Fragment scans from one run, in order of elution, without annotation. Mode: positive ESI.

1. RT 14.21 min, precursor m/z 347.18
ProductMz: 255.2018,259.1439,269.1546,273.1326,283.0619,285.1708,287.1047,301.1458,303.0864,311.0633,319.2204,328.2021,329.0839,330.0599
rel_int: 3,5,4,3,8,5,10,20,6,18,7,5,100,4

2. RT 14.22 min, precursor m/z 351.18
ProductMz: 269.1090,273.1439,277.0618,287.1231,289.1990,291.0107,297.1625,305.0762,307.1010,315.1443,323.1020,332.0073,333.0577,334.0514
rel_int: 4,4,2,4,2,6,4,14,3,17,4,6,100,7

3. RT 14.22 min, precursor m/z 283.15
ProductMz: 209.0963,219.2084,221.1740,223.0807,227.0527,237.0384,238.0806,239.1033,241.0694,247.1528,251.0382,255.0826,265.0487,266.1147
rel_int: 7,4,4,18,6,22,4,5,9,16,4,16,100,8

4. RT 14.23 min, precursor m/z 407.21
ProductMz: 317.2590,325.1915,331.1077,343.2078,345.1403,347.1535,353.1175,361.1547,362.1849,371.2456,379.1460,388.4273,389.1021,389.9645
rel_int: 3,3,3,7,5,10,5,18,6,20,7,4,100,11

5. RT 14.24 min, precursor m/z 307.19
ProductMz: 151.0998,207.1151,225.0807,233.0469,243.0522,247.1577,261.1152,263.1046,271.0686,275.2222,279.1827,288.1828,289.0910,290.0352
rel_int: 3,5,4,4,6,7,14,6,14,4,6,6,100,5

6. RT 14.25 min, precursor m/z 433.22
ProductMz: 283.2545,305.0873,355.0685,359.0432,369.0457,371.2138,373.2195,379.2072,387.1161,388.1579,389.1891,397.0608,415.0980,416.1398
rel_int: 4,3,4,3,5,6,5,5,19,5,7,22,100,7

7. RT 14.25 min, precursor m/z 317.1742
ProductMz: 217.1055,229.0545,243.1085,253.0758,255.1126,257.2271,259.1988,271.1931,273.1880,275.1613,281.0120,289.1091,299.0972,300.0857
rel_int: 3,2,7,4,4,8,4,13,10,4,12,9,100,5

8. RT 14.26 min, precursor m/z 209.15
ProductMz: 108.8730,120.8887,123.1134,135.0303,149.0517,151.0933,153.0002,163.0156,165.0341,166.9854,172.9899,177.0421,181.0796,191.1020
rel_int: 15,4,3,6,9,6,7,14,5,11,5,5,15,100

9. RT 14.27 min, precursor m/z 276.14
ProductMz: 202.1996,206.2096,214.2278,216.1221,220.0300,230.0069,231.0764,232.1561,233.0928,234.1872,244.2126,247.7675,258.0699,259.1639
rel_int: 4,5,3,8,3,19,6,7,5,5,6,4,100,7

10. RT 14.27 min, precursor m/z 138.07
ProductMz: 68.9905,81.9106,91.9498,95.1180,95.9237,110.0331,119.9977,120.9575
rel_int: 4,7,5,8,100,48,45,4

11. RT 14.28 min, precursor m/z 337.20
ProductMz: 209.0650,245.1742,259.1619,263.1336,272.9922,275.1966,277.0541,291.1078,292.2274,301.1067,305.0400,309.1839,319.0907,320.0926
rel_int: 9,3,4,3,8,4,7,16,2,19,4,5,100,9

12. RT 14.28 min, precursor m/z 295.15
ProductMz: 175.1815,207.1111,231.0682,235.1356,248.1140,249.0452,251.0934,253.0856,259.0053,263.0928,267.1082,276.2097,277.0727,278.0780
rel_int: 4,4,8,7,4,11,7,6,15,4,10,7,100,4

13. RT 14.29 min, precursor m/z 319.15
ProductMz: 227.1349,231.2729,245.2896,255.0854,259.1603,261.1054,263.1332,265.1415,273.0956,275.1114,283.0037,291.1491,301.1151,301.9599
rel_int: 2,3,3,7,6,4,3,3,19,10,12,9,100,3

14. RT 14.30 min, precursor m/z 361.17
ProductMz: 245.1228,257.1518,285.2075,287.1396,297.0885,299.0966,301.1654,315.0799,317.1860,325.1072,329.0594,342.1770,343.0352,344.0442
rel_int: 14,3,5,3,7,5,6,19,8,14,4,10,100,4

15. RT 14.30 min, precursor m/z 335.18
ProductMz: 243.0984,253.0903,255.1586,257.2292,271.0856,273.1405,275.1181,281.2470,289.0658,291.1378,299.0102,307.0441,317.1019,318.1075
rel_int: 2,2,2,3,7,3,4,2,16,4,20,4,100,5

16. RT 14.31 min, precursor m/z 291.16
ProductMz: 203.1351,217.0114,226.8635,229.1468,231.0431,233.1280,235.1032,245.1053,247.1661,249.0711,255.1330,263.1141,272.1248,273.0474
rel_int: 4,5,5,5,10,4,4,19,7,9,14,18,8,100

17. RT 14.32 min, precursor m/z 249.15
ProductMz: 108.9925,161.1735,175.0453,185.0189,189.0281,191.0331,192.9625,203.0833,205.0519,207.0659,213.1362,221.1028,230.9974,232.1283
rel_int: 3,3,6,3,17,4,4,15,4,5,9,9,100,2

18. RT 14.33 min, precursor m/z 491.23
ProductMz: 363.0934,419.2610,426.9855,429.1465,432.1703,437.2884,441.1258,445.2633,446.0742,447.3791,455.1252,456.0479,473.0743,474.0753
rel_int: 4,3,6,4,3,3,3,14,3,6,23,5,100,11

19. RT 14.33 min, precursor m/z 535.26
ProductMz: 462.6606,471.1870,473.1407,481.2101,489.2104,491.0134,491.5953,499.1591,503.2377,516.1206,517.0452,517.8989,525.5456,526.2610
rel_int: 3,5,5,4,5,5,3,23,4,5,100,19,3,3

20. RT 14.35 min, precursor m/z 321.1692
ProductMz: 215.0926,229.0833,233.0961,247.1002,257.0835,259.0974,261.0416,275.0761,276.1579,277.1065,279.1062,285.1452,293.1601,303.0277
rel_int: 3,3,3,2,8,5,8,19,3,6,3,13,7,100

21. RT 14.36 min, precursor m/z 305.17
ProductMz: 202.9859,207.0531,231.0611,241.2003,245.1052,247.0676,249.0184,259.0473,261.1743,263.0928,269.1179,277.1334,286.1548,287.1000
rel_int: 6,13,4,6,9,13,6,19,12,5,14,6,7,100

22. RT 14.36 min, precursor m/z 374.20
ProductMz: 169.0657,248.1592,311.0430,312.0959,328.1458,329.0637,330.2398,337.2152,338.0500,339.0952,346.1913,355.1570,356.0830,356.9832
rel_int: 6,6,3,50,17,8,8,3,22,5,4,14,100,17

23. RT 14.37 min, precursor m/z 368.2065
ProductMz: 236.2101,286.1529,304.9840,308.1845,322.1532,323.0334,324.1655,325.2386,332.1017,333.1190,340.1412,349.2691,350.0819,351.0608
rel_int: 6,6,8,6,12,20,7,7,12,26,8,10,98,100

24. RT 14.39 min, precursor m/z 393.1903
ProductMz: 265.1690,314.9781,329.0861,331.1703,333.0906,335.2103,339.1225,347.0456,348.0457,349.2132,357.0459,365.1910,375.1184,376.1696
rel_int: 3,3,6,4,6,3,4,19,4,5,18,4,100,5

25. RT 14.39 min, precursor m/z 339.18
ProductMz: 205.0233,217.2379,275.1181,277.1855,279.1184,285.1565,293.0740,295.1144,297.0395,303.0683,307.1194,311.1511,321.1195,322.0215
rel_int: 2,2,4,3,4,4,14,7,3,15,3,5,100,12

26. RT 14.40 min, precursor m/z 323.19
ProductMz: 235.1466,241.0963,249.0508,259.0653,261.0747,263.0111,267.0935,277.0322,279.1212,281.2546,287.1033,295.0783,305.1392,306.0531
rel_int: 21,4,6,6,4,7,4,16,4,4,18,6,100,4

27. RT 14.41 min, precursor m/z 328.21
ProductMz: 154.9827,220.0160,263.9839,265.1227,267.0691,268.2155,283.0394,284.2316,292.1444,293.1157,296.1172,300.2113,310.0574,311.0080
rel_int: 23,5,5,15,4,4,100,4,8,28,4,7,86,68

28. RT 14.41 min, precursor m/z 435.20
ProductMz: 307.0891,363.0268,371.1524,373.2166,375.1383,381.1295,389.0898,390.1394,391.0894,393.7955,399.1436,416.1712,417.1432,418.0957
rel_int: 5,4,6,5,4,6,19,6,7,6,19,6,100,11

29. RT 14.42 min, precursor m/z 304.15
ProductMz: 204.1368,243.0847,244.2232,245.0865,247.2040,258.1633,260.1512,261.1956,261.9614,268.1453,276.0422,285.0699,286.0971,286.9443
rel_int: 10,10,8,7,6,24,14,20,12,10,15,15,100,13

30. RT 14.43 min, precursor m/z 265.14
ProductMz: 181.0422,191.0162,201.0936,205.0854,207.0999,209.1817,219.0773,221.0670,223.1350,228.9467,235.1613,237.1548,247.0290,247.9352
rel_int: 3,4,6,8,4,3,25,10,9,14,4,14,100,3

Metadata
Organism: Spheciospongia vesparium
Instrument: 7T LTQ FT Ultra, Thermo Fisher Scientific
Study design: Dissolved organic matter in reef seawater was profiled to test how sponge metabolism changes its composition. Seawater entering (inhalant) and exiting (exhalent) two Caribbean sponge species was compared with off reef seawater.
Sample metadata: treatment: inhalant reef water; method: reverse phase LC, positive ESI, FT-ICR; material: seawater dissolved organic matter extract; setting: near-shore hard bottom reef
Data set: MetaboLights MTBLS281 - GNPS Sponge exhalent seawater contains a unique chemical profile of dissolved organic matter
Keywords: Coral reef sea water
MassIVE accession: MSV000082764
